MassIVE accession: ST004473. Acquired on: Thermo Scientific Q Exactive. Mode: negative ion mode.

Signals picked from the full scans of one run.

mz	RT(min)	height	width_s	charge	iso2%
263.130	2.25	2.4e5	6	-	-
363.210	2.26	1.6e6	5	1	-
335.296	2.26	1.4e6	4	-	-
356.268	2.26	1.1e6	5	-	-
338.315	2.26	9.2e5	4	-	-
509.421	2.26	7.3e5	5	1	-
325.217	2.26	7.3e5	5	-	-
626.271	2.26	6.2e5	5	-	-
385.236	2.26	5.3e5	5	-	-
479.411	2.26	4.5e5	5	-	-
371.281	2.26	4.1e5	7	-	-
465.359	2.26	4.1e5	6	-	-
636.508	2.26	4.1e5	3	-	-
523.400	2.26	3.9e5	4	-	-
285.135	2.26	3.7e5	6	-	-
551.431	2.26	3.6e5	3	-	-
411.275	2.26	3.1e5	5	-	-
353.233	2.26	3.0e5	5	-	-
86.000	2.26	2.9e5	6	-	-
353.269	2.26	2.7e5	4	-	-
243.197	2.26	7.7e5	3	-	-
330.243	2.26	7.6e5	2	-	-
481.390	2.26	5.1e5	4	-	-
469.281	2.26	4.8e5	3	-	-
259.233	2.26	4.4e5	2	-	-
299.223	2.26	4.3e5	5	-	-
511.400	2.26	4.1e5	4	-	-
654.303	2.26	3.9e5	4	-	-
259.082	2.26	3.7e5	1	-	-
325.166	2.26	3.6e5	6	-	-
323.114	2.26	3.1e5	5	-	-
592.540	2.26	3.0e5	2	-	-
409.332	2.27	1.6e6	6	-	-
169.087	2.27	1.1e6	5	-	-
423.349	2.27	9.2e5	5	-	-
437.364	2.27	8.8e5	5	1	-
468.378	2.27	5.6e5	4	-	-
493.390	2.27	4.9e5	4	-	-
354.301	2.27	4.7e5	4	-	-
407.317	2.27	4.3e5	4	-	-
441.286	2.27	3.6e5	7	-	-
411.239	2.27	2.3e5	6	-	-
339.209	2.27	1.6e6	5	-	-
303.030	2.27	1.6e6	5	-	-
593.551	2.27	1.1e6	4	-	-
315.233	2.27	7.6e5	5	-	-
296.268	2.27	7.6e5	5	-	-
785.498	2.27	5.3e5	3	-	-
483.370	2.27	4.1e5	4	-	-
208.976	2.27	4.0e5	4	-	-
229.181	2.28	1.0e6	10	-	-
635.505	2.28	8.8e5	3	-	-
581.551	2.28	6.6e5	3	-	-
341.206	2.28	6.5e5	2	-	-
509.385	2.28	5.6e5	8	-	-
455.375	2.28	5.2e5	6	-	-
365.207	2.28	5.0e5	4	-	-
605.458	2.28	4.6e5	3	-	-
353.124	2.28	3.9e5	5	-	-
467.374	2.28	1.6e6	6	-	-
399.221	2.28	1.3e6	5	-	-
591.536	2.28	9.8e5	3	-	-
230.013	2.28	9.7e5	4	-	-
286.604	2.28	8.8e5	5	-	-
203.002	2.28	8.8e5	4	-	-
745.502	2.28	6.9e5	5	-	-
615.535	2.28	6.5e5	3	-	-
73.250	2.28	6.3e5	3	-	-
171.012	2.28	6.2e5	2	-	-
383.135	2.28	6.2e5	4	-	-
495.406	2.28	5.8e5	3	-	-
481.427	2.28	5.1e5	1	-	-
802.497	2.28	4.7e5	3	-	-
322.184	2.28	4.4e5	4	-	-
455.302	2.28	4.3e5	5	-	-
469.207	2.28	2.5e5	2	-	-
279.088	2.29	1.2e6	2	-	-
304.406	2.29	1.0e6	3	-	-
172.991	2.29	9.2e5	5	-	-
354.310	2.29	6.8e5	5	-	-
329.441	2.29	5.0e5	2	-	-
153.982	2.29	4.9e5	2	-	-
84.951	2.29	4.5e5	2	-	-
282.644	2.29	4.1e5	2	-	-
193.123	2.29	2.5e5	3	-	-
246.008	2.29	1.6e6	8	-	-
194.906	2.29	1.4e6	4	-	-
614.524	2.29	9.9e5	3	-	-
295.610	2.29	8.8e5	2	-	-
82.954	2.29	8.2e5	5	-	-
340.213	2.29	5.4e5	2	-	-
321.173	2.29	5.3e5	3	-	-
255.107	2.30	1.4e6	2	-	-
289.120	2.30	1.4e6	5	-	-
168.066	2.30	1.3e6	4	-	-
515.305	2.30	8.3e5	4	-	-
185.082	2.30	7.6e5	3	-	-
124.991	2.30	7.6e5	2	-	-
590.523	2.30	7.4e5	4	-	-
327.041	2.30	7.0e5	2	-	-
331.104	2.30	7.0e5	8	-	-
225.113	2.30	6.5e5	7	-	-
267.125	2.30	6.4e5	2	-	-
282.900	2.30	6.1e5	5	-	-
480.279	2.30	6.0e5	3	1	-
340.203	2.30	5.7e5	2	-	-
483.333	2.30	5.4e5	5	-	-
95.952	2.30	5.3e5	2	-	-
283.631	2.30	5.2e5	3	-	-
429.177	2.30	4.7e5	2	-	-
314.975	2.30	1.7e6	6	-	-
265.148	2.30	1.2e6	5	-	-
303.438	2.30	1.1e6	4	-	-
116.929	2.30	1.0e6	5	-	-
377.236	2.30	8.9e5	4	-	-
150.056	2.30	7.9e5	4	-	-
326.187	2.30	7.0e5	3	-	-
207.012	2.30	5.9e5	2	-	-
321.237	2.30	5.3e5	4	-	-
375.311	2.30	4.9e5	3	-	-
245.067	2.30	4.2e5	10	-	-
217.018	2.30	3.2e5	6	-	-
363.253	2.30	2.7e5	4	-	-
395.317	2.31	1.5e6	7	-	-
319.242	2.31	1.3e6	6	-	-
365.268	2.31	1.3e6	9	-	-
446.328	2.31	1.3e6	5	1	-
451.343	2.31	1.0e6	7	-	-
112.972	2.31	8.5e5	4	-	-
256.366	2.31	7.9e5	2	-	-
369.119	2.31	6.6e5	4	-	-
483.405	2.31	6.2e5	2	-	-
453.323	2.31	5.4e5	5	-	-
259.970	2.31	2.6e5	4	-	-
479.337	2.31	2.3e5	2	-	-
327.109	2.31	1.7e6	4	-	-
553.520	2.31	1.2e6	5	-	-
96.960	2.31	9.2e5	5	-	-
293.248	2.31	6.9e5	5	-	-
397.151	2.31	6.7e5	3	-	-
317.250	2.31	5.6e5	8	-	-
801.492	2.31	5.6e5	5	-	-
233.013	2.32	1.8e6	3	-	-
313.093	2.32	1.0e6	6	-	-
380.256	2.32	8.0e5	5	-	-
287.078	2.32	7.1e5	6	-	-
323.114	2.32	6.4e5	5	-	-
511.364	2.32	6.0e5	4	-	-
211.028	2.32	3.2e5	4	-	-
409.296	2.32	1.6e6	6	-	-
381.301	2.32	1.6e6	5	1	-
439.343	2.32	1.0e6	4	-	-
343.103	2.32	9.8e5	7	-	-
375.221	2.32	9.7e5	4	-	-
389.182	2.32	7.6e5	6	-	-
379.286	2.32	6.0e5	5	-	-
243.051	2.32	5.5e5	5	-	-
495.333	2.32	5.5e5	9	-	-
280.138	2.32	5.2e5	3	-	-
655.422	2.33	1.7e6	7	-	-
253.108	2.33	1.4e6	5	-	-
341.125	2.33	1.3e6	9	-	-
427.344	2.33	1.0e6	6	-	-
395.244	2.33	1.0e6	14	-	-
231.051	2.33	1.0e6	5	-	-
357.119	2.33	9.2e5	5	-	-
481.353	2.33	8.6e5	6	-	-
348.203	2.33	6.7e5	2	-	-
248.150	2.33	6.2e5	1	-	-
453.359	2.33	5.0e5	8	-	-
388.156	2.33	1.4e6	10	-	-
403.197	2.33	1.2e6	6	-	-
384.312	2.33	1.0e6	4	-	-
423.312	2.33	9.4e5	6	-	-
525.489	2.33	8.8e5	3	-	-
340.257	2.33	8.7e5	6	-	-
413.328	2.33	8.2e5	7	-	-
151.040	2.33	8.1e5	2	-	-
273.062	2.33	8.1e5	6	-	-
187.098	2.33	6.5e5	2	-	-
295.082	2.33	6.3e5	3	-	-
328.163	2.33	5.8e5	8	-	-
275.202	2.33	5.7e5	4	-	-
337.275	2.33	5.7e5	4	-	-
437.291	2.33	5.5e5	5	-	-
134.047	2.33	2.3e5	2	-	-
351.220	2.34	1.4e6	6	-	-
325.275	2.34	1.3e6	6	-	-
257.067	2.34	1.1e6	4	-	-
126.905	2.34	9.9e5	7	-	-
301.239	2.34	7.6e5	5	-	-
255.631	2.34	6.6e5	4	-	-
353.124	2.34	6.1e5	7	-	-
314.242	2.34	5.4e5	5	-	-
229.072	2.34	1.4e6	26	-	-
342.272	2.34	1.3e6	5	-	-
411.312	2.34	1.2e6	9	-	-
201.150	2.34	9.8e5	4	-	-
467.338	2.34	9.7e5	7	-	-
368.288	2.34	7.8e5	5	-	-
